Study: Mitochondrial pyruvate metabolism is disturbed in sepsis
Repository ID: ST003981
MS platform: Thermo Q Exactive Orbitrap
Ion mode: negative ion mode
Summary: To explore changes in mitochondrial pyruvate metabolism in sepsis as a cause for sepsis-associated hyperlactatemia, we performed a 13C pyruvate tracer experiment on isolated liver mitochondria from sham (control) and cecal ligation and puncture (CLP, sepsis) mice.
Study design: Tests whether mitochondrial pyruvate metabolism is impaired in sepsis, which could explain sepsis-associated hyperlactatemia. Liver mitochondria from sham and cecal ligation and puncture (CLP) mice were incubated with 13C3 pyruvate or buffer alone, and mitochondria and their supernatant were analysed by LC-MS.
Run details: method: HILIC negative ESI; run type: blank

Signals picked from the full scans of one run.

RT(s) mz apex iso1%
47 161.046 8.5e6 -
47 208.950 6.6e6 -
47 238.968 6.2e6 -
47 177.968 5.6e6 -
47 89.926 1.1e6 -
47 101.061 6.7e5 -
47 233.867 8.2e6 -
47 232.869 4.6e6 -
47 174.955 1.8e6 -
48 116.927 2.4e6 -
51 125.024 1.4e6 -
51 257.924 5.5e5 -
51 111.045 3.4e5 -
53 114.056 6.1e6 -
53 72.009 6.1e5 -
54 235.978 5.6e5 -
54 139.040 5.5e5 -
54 306.155 4.1e5 -
54 207.942 4.0e5 -
54 149.046 3.7e5 -
54 241.071 3.0e5 -
54 246.134 3.3e5 -
56 157.016 3.3e5 -
59 158.939 9.5e6 -
59 109.030 1.7e6 -
59 199.061 3.7e5 -
59 184.136 4.4e6 -
60 147.030 3.5e5 -
62 113.024 3.3e6 -
62 222.070 3.6e5 -
63 361.094 4.8e5 -
64 183.130 2.1e6 4
64 140.121 1.5e6 6
64 301.074 6.6e5 -
64 300.076 3.3e5 -
65 360.096 4.1e5 -
66 266.139 5.0e5 -
67 147.030 3.4e5 -
70 393.962 3.0e5 -
73 115.921 6.6e6 -
74 147.030 3.5e5 -
74 235.979 6.4e5 -
77 184.136 3.2e6 -
79 249.977 2.8e6 6
79 207.967 1.3e6 -
81 218.959 3.7e5 -
84 291.988 8.1e5 -
84 268.941 4.2e5 -
84 233.978 3.2e5 -
84 115.921 6.2e6 -
86 184.136 1.6e6 -
91 246.120 7.1e6 9
91 222.076 3.2e6 -
91 124.066 2.0e6 -
91 232.105 1.9e6 8
91 185.094 1.7e6 -
91 177.965 1.4e6 -
91 303.037 1.2e6 -
91 249.095 1.0e6 -
91 224.073 1.0e6 19
91 117.050 9.2e5 -
91 167.083 8.4e5 -
91 373.206 6.9e5 -
91 92.043 5.8e5 -
91 241.004 5.6e5 -
91 93.050 5.6e5 -
91 168.089 5.1e5 -
91 91.037 4.8e5 -
91 245.114 4.5e5 -
91 106.919 4.5e5 -
91 116.043 4.4e5 -
91 363.058 4.2e5 -
91 184.087 3.7e5 -
91 362.060 3.5e5 -
91 105.050 3.4e5 -
91 284.076 3.3e5 -
91 262.115 3.1e5 -
91 490.146 3.0e5 -
92 302.040 4.7e5 -
92 328.123 3.4e5 -
92 176.967 3.3e5 -
93 161.046 1.0e7 -
97 115.921 6.6e6 -
97 235.978 9.3e5 -
97 223.082 3.5e5 -
97 147.030 3.2e5 -
97 401.129 3.0e5 -
100 115.921 1.1e7 -
100 147.030 3.7e5 -
101 141.017 8.9e6 -
102 130.944 6.7e6 -
102 326.105 3.6e5 -
102 128.950 3.5e5 -
103 100.934 3.8e6 -
103 222.076 2.0e6 -
103 131.944 8.1e5 -
103 224.073 6.6e5 -
103 101.934 3.6e5 -
104 290.146 7.0e5 -
104 274.115 3.3e5 -
